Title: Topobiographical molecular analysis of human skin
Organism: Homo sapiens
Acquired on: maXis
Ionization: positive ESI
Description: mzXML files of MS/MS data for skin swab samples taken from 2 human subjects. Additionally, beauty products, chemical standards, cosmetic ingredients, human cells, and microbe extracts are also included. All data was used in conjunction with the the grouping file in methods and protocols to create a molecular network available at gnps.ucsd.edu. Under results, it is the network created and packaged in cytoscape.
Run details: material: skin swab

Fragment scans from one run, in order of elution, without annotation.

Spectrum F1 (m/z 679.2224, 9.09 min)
365.134 (999);
337.104 (580);
366.138 (222);
338.105 (138);
367.136 (121);
283.256 (104);
439.196 (84);
663.449 (69);
677.513 (69);
664.460 (59);
676.602 (59);
327.078 (45);
328.087 (45);
677.594 (40)

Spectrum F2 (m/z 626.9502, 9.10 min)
173.153 (999);
269.717 (377);
327.757 (363);
115.109 (318);
231.192 (295);
289.235 (272);
117.089 (261);
356.780 (255);
174.156 (244);
298.737 (241);
233.174 (201);
290.238 (162);
309.279 (162);
175.132 (159)

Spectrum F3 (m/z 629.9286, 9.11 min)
627.480 (999);
173.152 (678);
626.974 (678);
115.111 (375);
231.194 (371);
283.261 (334);
627.984 (244);
298.737 (240);
233.173 (206);
117.091 (200);
243.170 (172);
301.214 (156);
349.264 (156);
330.238 (134)

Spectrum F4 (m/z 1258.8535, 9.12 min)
1254.961 (999);
1253.950 (573);
1255.951 (400);
1256.942 (249);
365.129 (151);
118.096 (133);
1255.046 (133);
173.149 (115);
205.087 (115);
719.452 (111);
115.111 (107);
291.255 (102);
578.170 (102);
309.269 (98)

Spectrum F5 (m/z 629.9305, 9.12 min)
627.472 (999);
173.153 (814);
626.974 (733);
627.976 (537);
115.108 (507);
231.191 (492);
309.275 (407);
283.258 (329);
298.741 (329);
233.173 (326);
117.090 (314);
269.718 (248);
175.126 (237);
243.171 (233)

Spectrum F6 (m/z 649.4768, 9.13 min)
337.102 (999);
338.105 (325);
647.458 (123);
646.592 (105);
333.143 (94);
637.943 (86);
645.952 (84);
339.102 (79);
629.570 (72);
255.232 (70);
283.267 (70);
646.450 (70);
647.560 (70);
173.154 (68)

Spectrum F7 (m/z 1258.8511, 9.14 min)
1253.937 (999);
1254.945 (698);
1255.943 (423);
1256.968 (218);
1256.916 (199);
672.979 (179);
173.157 (160);
455.314 (154);
117.108 (147);
387.196 (147);
115.108 (141);
397.371 (141);
720.603 (141);
170.078 (134)

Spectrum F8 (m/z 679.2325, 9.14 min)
365.134 (999);
337.101 (492);
366.136 (211);
338.104 (96);
283.261 (74);
284.264 (61);
677.600 (40);
367.140 (35);
496.265 (31);
677.479 (30);
233.082 (29);
439.200 (29);
663.441 (29);
676.591 (26)

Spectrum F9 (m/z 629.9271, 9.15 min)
627.474 (999);
173.151 (803);
626.973 (690);
175.127 (301);
231.193 (258);
115.110 (254);
283.262 (214);
298.739 (214);
309.282 (214);
627.969 (203);
243.173 (182);
269.715 (160);
272.196 (160);
327.759 (160)

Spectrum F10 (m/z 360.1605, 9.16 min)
163.074 (999);
105.032 (512);
164.078 (120);
251.183 (37);
277.175 (27);
106.036 (26)

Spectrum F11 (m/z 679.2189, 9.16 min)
365.133 (999);
337.101 (611);
366.134 (260);
338.104 (150);
663.440 (62);
283.261 (56);
284.267 (55);
241.196 (52);
367.140 (50);
675.588 (46);
361.194 (43);
675.504 (40);
640.465 (39);
676.600 (39)

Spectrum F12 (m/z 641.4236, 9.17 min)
638.464 (999);
637.964 (801);
638.968 (527);
639.466 (162);
629.446 (131);
629.949 (76);
272.194 (70);
173.151 (63);
365.135 (59);
638.529 (57);
312.222 (55);
243.175 (52);
272.698 (49);
231.192 (47)

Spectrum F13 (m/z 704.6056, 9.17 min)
365.134 (999);
366.135 (162);
309.276 (117);
163.073 (77);
269.244 (69);
367.135 (54);
702.625 (49);
240.130 (41);
261.113 (37);
283.261 (30);
329.246 (28);
398.259 (27);
503.387 (27);
117.091 (26)

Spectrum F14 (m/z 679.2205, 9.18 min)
365.134 (999);
337.102 (430);
366.137 (280);
338.107 (159);
283.263 (124);
663.447 (69);
233.073 (44);
367.134 (42);
677.612 (42);
261.113 (39);
676.610 (32);
439.206 (30);
123.124 (29);
440.200 (28)

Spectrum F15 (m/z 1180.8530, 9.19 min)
309.276 (999);
365.137 (266);
337.107 (141);
283.051 (110);
241.041 (102);
640.448 (102);
154.077 (98);
216.064 (94);
465.768 (94);
261.126 (90);
335.186 (90);
470.728 (90);
727.494 (90);
1098.136 (90)

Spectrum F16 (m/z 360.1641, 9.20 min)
163.073 (999);
105.032 (447);
164.076 (129);
105.072 (42);
123.117 (31);
343.205 (30);
106.037 (29);
323.228 (29);
165.071 (27)

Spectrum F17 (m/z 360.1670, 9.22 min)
163.073 (999);
105.032 (280);
164.079 (101);
165.081 (29);
162.992 (26);
234.081 (26);
317.194 (26);
106.034 (25);
165.124 (22);
216.927 (22);
223.141 (22);
321.114 (22)

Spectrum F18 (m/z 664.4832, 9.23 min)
365.133 (999);
655.992 (257);
661.461 (244);
337.101 (201);
325.196 (196);
662.454 (187);
659.464 (179);
269.244 (174);
173.152 (166);
231.191 (153);
658.974 (153);
662.005 (153);
660.492 (140);
662.579 (135)

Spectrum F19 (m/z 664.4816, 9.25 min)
365.133 (999);
173.152 (403);
656.500 (373);
656.997 (351);
655.995 (309);
661.620 (271);
325.193 (222);
661.471 (219);
269.243 (215);
661.501 (185);
405.320 (166);
660.611 (147);
233.174 (143);
366.140 (136)

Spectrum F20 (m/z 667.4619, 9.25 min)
664.508 (999);
665.010 (995);
665.509 (461);
665.558 (278);
656.498 (243);
365.135 (212);
173.153 (165);
115.112 (157);
233.176 (121);
658.463 (117);
655.997 (115);
325.198 (106);
231.198 (97);
657.007 (82)

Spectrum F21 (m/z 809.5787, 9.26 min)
365.133 (999);
283.259 (643);
366.140 (231);
535.464 (116);
117.089 (113);
284.264 (107);
309.272 (104);
184.214 (89);
337.101 (86);
367.143 (80);
163.142 (77);
243.172 (77);
807.581 (77);
115.105 (74)

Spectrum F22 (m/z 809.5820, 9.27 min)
365.133 (999);
283.263 (403);
366.136 (202);
115.110 (133);
284.262 (120);
807.579 (120);
806.695 (101);
163.074 (94);
337.110 (94);
127.156 (81);
282.264 (81);
283.313 (81);
549.488 (81);
117.087 (78)

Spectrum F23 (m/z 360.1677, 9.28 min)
163.074 (999);
105.032 (261);
164.077 (219);
106.037 (64);
309.197 (30);
129.071 (23)

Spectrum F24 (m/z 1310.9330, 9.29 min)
173.150 (999);
117.088 (672);
375.257 (576);
517.413 (500);
174.160 (442);
207.097 (442);
290.238 (442);
605.348 (442);
730.597 (442);
107.957 (422);
115.075 (422);
431.223 (422);
503.145 (422);
600.472 (422)

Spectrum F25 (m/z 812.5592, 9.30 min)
365.134 (999);
809.613 (567);
810.115 (500);
810.616 (318);
283.260 (183);
117.090 (166);
366.138 (138);
173.154 (128);
115.110 (116);
337.106 (116);
214.154 (112);
284.265 (93);
232.191 (88);
427.302 (74)

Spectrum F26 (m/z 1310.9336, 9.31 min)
173.152 (999);
115.111 (777);
1307.930 (733);
1306.817 (711);
654.826 (622);
1309.007 (622);
1308.877 (599);
101.096 (533);
176.165 (533);
280.026 (533);
715.054 (533);
1309.188 (533);
347.276 (511);
595.135 (511)

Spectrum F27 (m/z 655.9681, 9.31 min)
173.153 (999);
231.195 (497);
291.214 (471);
365.132 (428);
401.225 (428);
379.246 (397);
115.110 (365);
269.715 (360);
233.172 (338);
338.108 (312);
117.089 (307);
327.763 (233);
298.737 (227);
270.222 (211)

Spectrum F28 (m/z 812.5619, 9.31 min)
365.134 (999);
809.617 (724);
810.116 (566);
810.614 (326);
366.138 (319);
283.258 (225);
499.342 (204);
115.109 (200);
173.151 (156);
284.269 (133);
337.103 (123);
174.157 (99);
117.090 (85);
367.145 (67)

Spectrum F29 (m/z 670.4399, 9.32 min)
667.490 (999);
666.986 (872);
667.992 (484);
668.494 (165);
173.151 (87);
658.973 (60);
658.475 (54);
233.171 (33);
325.195 (30);
365.128 (29);
330.234 (28);
115.110 (26);
369.259 (24);
387.274 (22)

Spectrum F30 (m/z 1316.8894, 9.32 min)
1312.994 (999);
1311.996 (816);
1313.978 (313);
173.154 (290);
1314.676 (221);
1314.984 (206);
484.235 (191);
233.073 (183);
1031.728 (175);
1074.104 (175);
117.087 (168);
285.257 (168);
317.170 (168);
389.889 (168)

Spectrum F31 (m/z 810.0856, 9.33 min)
365.133 (999);
283.262 (493);
366.137 (287);
173.153 (237);
115.109 (168);
231.196 (105);
175.131 (92);
499.338 (83);
343.153 (80);
284.264 (70);
163.075 (67);
159.138 (65);
497.355 (63);
289.235 (61)

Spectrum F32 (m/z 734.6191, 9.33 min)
255.230 (999);
283.260 (384);
256.232 (351);
233.178 (274);
284.261 (259);
337.103 (159);
731.487 (159);
731.530 (154);
731.640 (149);
311.292 (134);
299.248 (130);
89.061 (125);
383.248 (125);
615.437 (125)

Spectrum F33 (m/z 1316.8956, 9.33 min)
1312.997 (999);
1313.995 (591);
1312.009 (537);
1315.017 (451);
561.846 (322);
1314.880 (312);
173.157 (290);
208.986 (269);
436.827 (269);
973.675 (269);
871.759 (247);
174.152 (236);
231.190 (236);
563.195 (236)

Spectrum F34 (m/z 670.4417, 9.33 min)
667.488 (999);
666.987 (836);
667.989 (591);
668.491 (167);
658.972 (72);
173.150 (57);
214.155 (32);
658.477 (29);
325.192 (28);
231.193 (27);
115.111 (26);
429.278 (26);
243.174 (24);
365.130 (22)

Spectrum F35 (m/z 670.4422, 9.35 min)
667.487 (999);
666.986 (820);
667.989 (570);
668.491 (221);
658.468 (67);
115.110 (63);
173.152 (49);
214.153 (35);
301.214 (35);
658.973 (35);
365.138 (34);
117.089 (33);
272.194 (32);
429.278 (31)

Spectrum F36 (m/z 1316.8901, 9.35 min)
1312.984 (999);
1311.980 (639);
1313.993 (185);
1315.005 (180);
1314.908 (135);
261.119 (125);
668.206 (125);
687.570 (125);
323.185 (120);
284.149 (115);
411.367 (115);
439.348 (115);
179.077 (110);
286.191 (110)

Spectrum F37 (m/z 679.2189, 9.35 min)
365.133 (999);
337.101 (542);
366.136 (269);
338.105 (104);
255.231 (93);
283.260 (71);
676.610 (46);
675.473 (41);
256.232 (38);
284.264 (38);
367.138 (38);
677.615 (37);
551.323 (35);
675.978 (30)

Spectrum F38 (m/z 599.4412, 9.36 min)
411.359 (999);
412.362 (345);
365.134 (192);
295.187 (139);
195.098 (102);
413.370 (77);
277.174 (70);
296.191 (56);
147.112 (55);
278.181 (47);
167.105 (46);
283.259 (39);
163.070 (37);
267.226 (37)

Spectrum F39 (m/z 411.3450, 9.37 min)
409.382 (999);
143.084 (959);
229.192 (759);
261.114 (759);
252.063 (500);
241.149 (460);
284.147 (460);
365.314 (460);
162.131 (440);
325.287 (440);
135.114 (420);
243.169 (420);
205.193 (400);
395.259 (400)

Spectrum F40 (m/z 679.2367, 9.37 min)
365.135 (999);
337.103 (517);
366.137 (259);
338.109 (136);
255.230 (85);
367.139 (75);
677.453 (61);
283.261 (59);
643.429 (44);
676.606 (31);
339.105 (30);
677.616 (29);
141.112 (27);
199.165 (25)

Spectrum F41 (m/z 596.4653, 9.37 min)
411.361 (999);
295.191 (309);
412.362 (289);
594.508 (286);
593.510 (151);
183.102 (110);
161.132 (77);
337.096 (77);
91.055 (72);
149.091 (72);
175.109 (69);
585.306 (69);
297.254 (66);
107.048 (64)

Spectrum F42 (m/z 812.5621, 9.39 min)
810.114 (999);
809.616 (836);
365.134 (792);
810.617 (691);
283.264 (395);
366.140 (244);
173.152 (215);
808.692 (202);
809.686 (155);
284.262 (153);
269.719 (113);
115.111 (106);
233.174 (106);
133.084 (99)

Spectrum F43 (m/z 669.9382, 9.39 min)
666.988 (999);
667.492 (801);
667.990 (442);
658.974 (97);
659.479 (59);
658.472 (41);
365.134 (38);
666.517 (38);
366.141 (36);
272.698 (31);
243.174 (30);
173.152 (29);
666.916 (29);
227.129 (28)

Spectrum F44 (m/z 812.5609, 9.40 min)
365.134 (999);
810.114 (330);
809.612 (265);
366.137 (222);
810.616 (176);
283.259 (102);
809.688 (73);
173.152 (64);
367.142 (42);
808.688 (42);
117.090 (32);
175.134 (31);
115.110 (28);
810.689 (26)

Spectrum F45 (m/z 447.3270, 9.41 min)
149.021 (999);
167.033 (250);
150.025 (104);
168.041 (99);
141.164 (96);
445.291 (81);
137.109 (65);
401.265 (62);
411.283 (55);
121.025 (52);
307.187 (52);
199.073 (49);
405.370 (47);
309.275 (44)

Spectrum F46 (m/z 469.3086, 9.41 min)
175.014 (999);
233.079 (783);
153.052 (729);
122.067 (702);
207.103 (675);
330.175 (675);
299.944 (621);
160.004 (540);
405.170 (540);
467.301 (540);
215.194 (513);
337.110 (513);
421.352 (513);
315.171 (486)

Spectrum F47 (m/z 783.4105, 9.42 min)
337.103 (999);
338.106 (277);
365.134 (144);
781.670 (137);
781.657 (84);
363.208 (82);
173.152 (72);
255.228 (72);
779.621 (70);
267.842 (67);
214.148 (63);
290.706 (63);
337.271 (60);
338.148 (58)

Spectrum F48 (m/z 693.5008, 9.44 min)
255.230 (999);
690.624 (653);
691.568 (406);
283.256 (320);
352.221 (293);
366.129 (286);
691.029 (260);
691.632 (246);
231.194 (226);
691.505 (226);
173.152 (220);
337.101 (220);
365.137 (220);
117.092 (213)

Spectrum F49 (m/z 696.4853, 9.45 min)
693.527 (999);
694.031 (696);
694.531 (317);
117.089 (177);
173.154 (149);
309.280 (143);
685.518 (132);
115.109 (129);
289.236 (123);
686.029 (112);
283.263 (107);
233.174 (93);
337.105 (93);
429.280 (93)

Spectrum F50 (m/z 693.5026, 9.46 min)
685.014 (999);
173.153 (886);
255.232 (840);
365.127 (613);
690.537 (579);
690.615 (556);
691.498 (556);
115.111 (533);
174.158 (500);
269.718 (500);
685.515 (488);
687.990 (465);
691.615 (465);
405.318 (454)

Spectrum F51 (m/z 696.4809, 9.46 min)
693.528 (999);
694.029 (908);
694.533 (277);
173.153 (159);
685.516 (124);
685.014 (120);
117.089 (95);
365.144 (91);
541.389 (85);
686.019 (77);
309.278 (70);
381.110 (68);
283.258 (66);
337.103 (66)

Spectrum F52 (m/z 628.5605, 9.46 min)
281.246 (999);
282.247 (321);
283.263 (195);
365.135 (173);
611.554 (130);
213.184 (123);
589.519 (112);
349.317 (97);
626.485 (97);
95.085 (94);
219.208 (94);
225.257 (94);
182.129 (90);
235.090 (90)

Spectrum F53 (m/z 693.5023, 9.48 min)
255.230 (999);
685.016 (896);
685.519 (606);
175.131 (565);
173.151 (551);
117.089 (523);
687.491 (441);
115.112 (420);
241.202 (344);
691.577 (337);
365.135 (324);
174.150 (317);
233.173 (296);
429.276 (296)

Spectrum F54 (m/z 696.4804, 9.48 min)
693.530 (999);
694.033 (962);
694.535 (573);
685.020 (150);
173.153 (134);
115.110 (128);
685.517 (105);
365.132 (100);
231.194 (87);
117.089 (76);
233.171 (76);
337.104 (69);
174.157 (64);
371.238 (57)

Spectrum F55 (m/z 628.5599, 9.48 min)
281.246 (999);
253.210 (149);
347.216 (111);
282.250 (108);
283.256 (105);
625.464 (105);
279.231 (99);
375.346 (99);
626.494 (99);
279.202 (93);
611.562 (84);
93.070 (79);
107.085 (79);
609.559 (79)

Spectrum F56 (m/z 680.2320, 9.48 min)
365.134 (999);
337.104 (542);
366.140 (203);
338.105 (126);
185.133 (47);
231.193 (35);
367.136 (35);
311.288 (30);
261.105 (29);
339.117 (27);
233.171 (26);
277.179 (23);
279.215 (23);
495.270 (23)

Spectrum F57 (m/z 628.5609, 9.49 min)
281.132 (999);
611.311 (348);
282.133 (261);
309.147 (131);
283.146 (106);
612.317 (106);
545.200 (102);
625.221 (100);
375.192 (89);
336.970 (82);
223.158 (80);
297.154 (80);
261.112 (73);
364.983 (69)

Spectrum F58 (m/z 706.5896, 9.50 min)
364.987 (999);
365.989 (281);
283.148 (132);
163.011 (48);
255.128 (41);
619.231 (32);
233.081 (32);
703.345 (32);
227.109 (31);
704.341 (30);
323.163 (27);
309.149 (27);
703.219 (27);
366.994 (26)

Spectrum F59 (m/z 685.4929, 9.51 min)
173.082 (999);
231.102 (991);
233.080 (728);
401.070 (392);
117.044 (378);
232.095 (350);
683.195 (350);
115.065 (342);
682.243 (335);
682.350 (328);
337.975 (307);
261.010 (300);
272.087 (293);
403.077 (278)

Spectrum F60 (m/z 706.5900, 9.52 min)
364.988 (999);
365.989 (188);
283.147 (71);
704.349 (37);
255.127 (33);
366.990 (33);
251.067 (30);
227.104 (25);
704.212 (25);
269.133 (23)

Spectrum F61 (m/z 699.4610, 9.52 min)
696.231 (999);
695.729 (524);
696.732 (519);
697.233 (193);
309.152 (110);
697.728 (66);
173.083 (56);
687.712 (44);
696.325 (43);
115.064 (37);
343.015 (32);
688.217 (30);
695.242 (29);
163.008 (27)

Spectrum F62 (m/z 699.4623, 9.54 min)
696.512 (999);
696.009 (643);
697.012 (508);
697.514 (206);
173.151 (51);
309.277 (46);
214.153 (40);
687.496 (35);
695.532 (35);
310.276 (28);
115.111 (27);
272.701 (26);
343.150 (25);
301.217 (24)

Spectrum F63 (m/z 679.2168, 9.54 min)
365.134 (999);
337.103 (554);
366.138 (206);
338.105 (85);
677.563 (48);
676.607 (43);
367.140 (34);
241.219 (22);
117.089 (20);
173.155 (20)

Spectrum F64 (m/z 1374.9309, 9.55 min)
1371.027 (999);
1372.025 (736);
1370.035 (622);
309.283 (438);
365.128 (289);
1373.009 (272);
320.667 (263);
385.228 (245);
232.206 (219);
507.382 (210);
227.123 (201);
607.440 (201);
915.422 (201);
115.107 (193)

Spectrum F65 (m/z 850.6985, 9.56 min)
283.261 (999);
284.259 (232);
698.476 (209);
365.136 (190);
307.262 (167);
848.672 (140);
847.557 (133);
846.694 (125);
109.096 (122);
313.324 (122);
241.211 (110);
95.090 (106);
270.223 (106);
323.225 (106)

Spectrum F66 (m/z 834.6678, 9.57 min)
309.277 (999);
832.726 (415);
310.280 (231);
365.134 (141);
311.291 (137);
270.248 (133);
181.118 (106);
549.478 (102);
831.127 (102);
425.052 (98);
245.151 (94);
410.412 (94);
750.588 (94);
832.116 (94)

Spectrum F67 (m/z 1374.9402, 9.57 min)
1371.042 (999);
1372.023 (523);
882.652 (299);
231.186 (243);
549.439 (243);
365.131 (233);
1370.040 (233);
287.019 (224);
431.124 (224);
549.264 (224);
595.415 (224);
348.287 (215);
562.459 (215);
1226.073 (215)

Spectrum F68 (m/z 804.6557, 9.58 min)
281.246 (999);
283.262 (725);
109.100 (494);
269.717 (494);
802.588 (484);
365.135 (431);
265.238 (305);
233.911 (294);
803.086 (294);
233.179 (284);
270.709 (284);
550.439 (273);
356.795 (263);
111.113 (252)

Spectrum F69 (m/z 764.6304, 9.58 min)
283.260 (999);
762.667 (298);
323.287 (156);
117.089 (120);
698.975 (109);
284.264 (106);
365.128 (98);
309.132 (90);
231.201 (74);
279.244 (74);
763.102 (74);
167.109 (71);
347.268 (71);
149.090 (68)

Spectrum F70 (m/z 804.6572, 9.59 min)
283.259 (999);
365.135 (989);
281.245 (695);
802.084 (509);
307.260 (470);
732.651 (382);
801.597 (333);
213.178 (313);
366.132 (313);
218.079 (274);
310.296 (274);
577.439 (274);
247.904 (264);
99.041 (255)

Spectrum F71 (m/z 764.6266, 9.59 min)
283.261 (999);
284.264 (335);
762.679 (246);
365.131 (136);
762.577 (133);
761.676 (130);
761.552 (116);
760.656 (102);
727.977 (83);
135.118 (80);
523.468 (77);
191.178 (75);
301.212 (72);
395.373 (69)

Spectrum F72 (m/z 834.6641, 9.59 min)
309.278 (999);
832.723 (351);
365.136 (284);
269.248 (265);
310.278 (221);
832.683 (197);
832.586 (138);
337.098 (130);
441.356 (122);
510.485 (107);
111.082 (103);
246.223 (99);
311.287 (95);
192.939 (91)

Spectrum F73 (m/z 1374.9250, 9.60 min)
1371.066 (999);
1373.018 (799);
1370.048 (688);
477.868 (577);
257.193 (555);
1002.640 (555);
356.071 (532);
757.052 (532);
415.050 (511);
514.058 (511);
726.224 (511);
760.606 (511);
1372.866 (511);
300.798 (488)

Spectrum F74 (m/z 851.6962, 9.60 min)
283.260 (999);
849.689 (121);
849.576 (115);
849.621 (108);
304.218 (95);
302.234 (92);
328.266 (92);
282.273 (85);
307.183 (85);
414.256 (85);
800.310 (85);
97.100 (82);
257.247 (82);
324.273 (82)

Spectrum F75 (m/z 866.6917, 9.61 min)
255.230 (999);
337.104 (210);
365.131 (194);
283.258 (182);
256.236 (159);
297.279 (131);
849.765 (131);
366.138 (123);
227.201 (119);
864.721 (119);
243.098 (111);
324.903 (103);
509.062 (99);
862.020 (99)

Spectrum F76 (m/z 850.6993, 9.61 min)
283.260 (999);
284.270 (346);
849.163 (278);
311.298 (238);
281.237 (216);
109.098 (204);
848.630 (193);
99.079 (159);
847.635 (159);
117.089 (153);
284.307 (153);
383.419 (148);
121.098 (142);
590.560 (142)

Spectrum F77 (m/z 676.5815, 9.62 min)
365.134 (999);
337.103 (388);
366.139 (179);
283.260 (112);
338.108 (112);
309.279 (84);
591.490 (59);
256.231 (51);
269.248 (51);
673.614 (46);
297.273 (38);
674.504 (38);
674.519 (38);
343.146 (37)

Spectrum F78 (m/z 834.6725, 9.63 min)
309.277 (999);
269.247 (315);
832.718 (244);
365.132 (205);
310.278 (177);
308.268 (142);
563.492 (124);
307.260 (120);
269.730 (106);
325.294 (96);
309.221 (92);
141.086 (89);
175.143 (89);
107.081 (85)

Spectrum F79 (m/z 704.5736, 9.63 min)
365.134 (999);
366.137 (153);
367.141 (67);
309.280 (56);
310.279 (41);
163.075 (39);
701.528 (36);
343.149 (34);
105.030 (32);
281.245 (27);
701.487 (23);
310.198 (22)

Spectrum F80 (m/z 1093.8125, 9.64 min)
309.277 (999);
310.280 (196);
311.280 (95);
365.137 (95);
1091.771 (81);
124.045 (78);
320.870 (75);
177.124 (66);
328.288 (66);
367.132 (63);
478.907 (63);
223.884 (60);
270.866 (60);
411.218 (60)

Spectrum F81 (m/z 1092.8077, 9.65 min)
309.275 (999);
310.279 (283);
365.133 (185);
292.168 (91);
115.018 (84);
133.097 (80);
274.135 (80);
1088.348 (80);
521.418 (77);
198.137 (73);
337.097 (73);
825.642 (73);
859.592 (73);
1089.703 (73)

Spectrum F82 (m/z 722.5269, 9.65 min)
283.261 (999);
720.632 (660);
284.264 (462);
365.134 (223);
173.157 (219);
381.112 (219);
382.110 (210);
719.626 (194);
587.458 (165);
719.794 (165);
718.636 (161);
720.005 (157);
309.274 (136);
361.232 (136)

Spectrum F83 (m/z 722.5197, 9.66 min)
283.259 (999);
720.631 (470);
284.263 (387);
720.546 (244);
115.109 (165);
719.610 (165);
381.112 (154);
718.613 (143);
719.488 (139);
719.651 (131);
379.149 (120);
719.839 (113);
482.365 (109);
719.536 (109)

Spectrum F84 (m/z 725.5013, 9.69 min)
722.553 (999);
723.053 (883);
723.558 (484);
365.133 (235);
714.030 (146);
173.152 (144);
381.117 (141);
337.102 (123);
722.324 (96);
284.261 (94);
125.097 (91);
381.258 (89);
395.362 (87);
723.700 (87)

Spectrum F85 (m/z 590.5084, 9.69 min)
255.230 (999);
283.260 (747);
256.228 (325);
227.198 (283);
571.530 (232);
284.266 (217);
200.170 (159);
588.426 (159);
390.327 (151);
395.363 (143);
396.363 (143);
389.322 (124);
101.056 (116);
171.177 (97)

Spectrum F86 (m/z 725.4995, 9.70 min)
722.549 (999);
723.052 (786);
723.556 (718);
173.151 (129);
714.036 (125);
714.540 (86);
231.192 (72);
721.632 (57);
365.133 (55);
115.072 (54);
233.177 (53);
115.110 (50);
722.322 (50);
337.106 (48)

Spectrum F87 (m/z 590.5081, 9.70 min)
255.229 (999);
283.260 (518);
395.365 (271);
284.271 (221);
573.508 (158);
571.529 (113);
199.168 (95);
227.198 (92);
288.165 (82);
217.082 (74);
365.132 (74);
151.195 (71);
256.235 (71);
226.264 (68)

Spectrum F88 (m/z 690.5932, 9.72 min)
255.229 (999);
283.261 (332);
309.276 (205);
231.193 (127);
256.235 (125);
284.265 (114);
185.113 (112);
673.597 (106);
269.246 (91);
688.025 (88);
297.273 (86);
685.008 (86);
289.238 (83);
675.654 (83)

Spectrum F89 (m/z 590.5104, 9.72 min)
283.260 (999);
255.229 (553);
199.165 (348);
227.198 (261);
571.532 (193);
284.261 (178);
365.128 (163);
389.329 (159);
405.313 (132);
390.319 (129);
215.159 (125);
265.148 (121);
241.207 (117);
337.100 (117)

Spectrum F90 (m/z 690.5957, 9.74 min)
255.230 (999);
309.274 (381);
269.242 (308);
256.230 (286);
283.259 (270);
687.506 (188);
227.197 (166);
297.274 (163);
688.018 (161);
687.644 (147);
365.125 (133);
310.273 (128);
381.112 (128);
298.736 (117)

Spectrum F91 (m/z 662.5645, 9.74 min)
283.261 (999);
227.197 (632);
284.261 (539);
255.229 (433);
660.582 (362);
311.293 (287);
366.136 (252);
269.245 (181);
310.278 (164);
309.281 (155);
225.183 (146);
256.234 (146);
281.237 (128);
365.134 (128)
